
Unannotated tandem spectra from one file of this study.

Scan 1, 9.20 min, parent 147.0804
large: 129.070, 147.080
small: 91.054, 119.086, 128.062
